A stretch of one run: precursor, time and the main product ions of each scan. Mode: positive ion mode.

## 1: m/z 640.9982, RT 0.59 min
abundant (33-100%): 640.9969 260.0551 210.9760 466.4574 466.8150 203.0258 237.9223 331.9576 410.8908 418.9886 362.9522 405.8878 409.0324 201.2021 577.0194 565.0673. less abundant (8-33%): 499.0006 291.1034 302.9710 336.9668 402.0764 448.8705.

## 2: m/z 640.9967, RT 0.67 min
abundant (33-100%): 640.9940 328.1822 622.0414 496.4198 625.7739 486.6797 526.0953 366.3862 268.8470 303.9746 100.9903 493.4600 602.0482. less abundant (8-33%): 417.8925 480.4267 515.8829 314.8343 367.0653 637.6337 601.9808 346.9675 415.9837 429.3786 470.0261 542.0049.

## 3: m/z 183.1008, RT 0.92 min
abundant (33-100%): 141.9585 159.9689 113.9629. less abundant (8-33%): 155.0646 131.9738 142.9588 90.9442 112.9583 97.9667 116.9320 160.0731 89.9395 143.9614. low abundance (0-8%): 170.0536 172.0266 183.1004 107.9492 140.9437 154.0586 176.9856 176.9605.

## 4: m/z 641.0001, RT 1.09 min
abundant (33-100%): 380.9784 602.0209 375.2436 394.9743 199.9182 245.9357 281.8873 493.0595 640.9970 285.0385 542.8776 615.9758 361.0105 513.0877 331.1536 385.0173.

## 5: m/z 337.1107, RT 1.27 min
abundant (33-100%): 337.1065. less abundant (8-33%): 335.1831 227.8992 244.9196 286.9784. low abundance (0-8%): 249.2255 303.2008 188.9959 284.9377 335.0663.

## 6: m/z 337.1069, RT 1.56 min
abundant (33-100%): 337.1030. less abundant (8-33%): 243.0189 247.0898. low abundance (0-8%): 150.9953 267.0584 330.1210 236.0009 277.1510 206.9735.

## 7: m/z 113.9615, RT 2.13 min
abundant (33-100%): 113.9622 90.9470. less abundant (8-33%): 108.9605 100.9396.

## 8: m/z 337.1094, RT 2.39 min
abundant (33-100%): 300.9370 258.0830 282.9865 307.0003 259.1025 153.0918 178.9845 298.9629 300.0254 206.9927 204.9259 315.0204 84.9580 255.0659 279.0722.

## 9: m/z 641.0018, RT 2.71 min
abundant (33-100%): 641.0053 487.4999 393.9685 331.0377 484.2794 520.0873 602.0328 458.9838 415.4442 459.1087 312.0087 309.9632 343.9358 477.9993 135.1280 245.9413 445.2679 583.0515 295.0025 450.9101 474.1590 329.1668 374.7238 543.9075. less abundant (8-33%): 219.1507 552.9324 597.3239 334.2040 433.8755 518.9469 518.9747 541.2969 146.9302 426.9637 383.0251 437.9782.

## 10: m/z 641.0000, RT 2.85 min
abundant (33-100%): 360.9832 622.0206 363.9759 427.3319 213.9325 365.1382 615.1110 438.9552 602.0778 187.1043 415.9385 439.1263 541.4261 404.9512 294.0368 421.1973 597.1582 210.9445 304.0980 230.9086 283.8680 445.8987 475.0095 249.8954 317.0545 366.1165 436.9487 522.9592 603.0345 418.8922 470.8892 602.0124 266.9313 564.1524 623.0363 350.9006.

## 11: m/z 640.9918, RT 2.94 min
abundant (33-100%): 557.0126 602.0317 622.0291 640.9911 323.6731 564.5103 386.9074 566.9327 299.0758 428.0078 119.0819 194.0548 618.0297 191.0555 274.9807 278.9141 310.9966 319.9288 429.4200 546.1088 583.2986 378.9456 463.4482 507.9632 520.0234 515.0490 623.0300 217.9771 247.9296 434.0790 513.8431 313.0367 453.3015. less abundant (8-33%): 319.9806 565.7914 337.1010.

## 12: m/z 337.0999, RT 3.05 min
abundant (33-100%): 335.1857 279.0743 141.0645 293.0505 207.0599 313.8594 177.0099 135.0064 308.8864 191.0172 257.0678 273.0040.

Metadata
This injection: a blank or control run
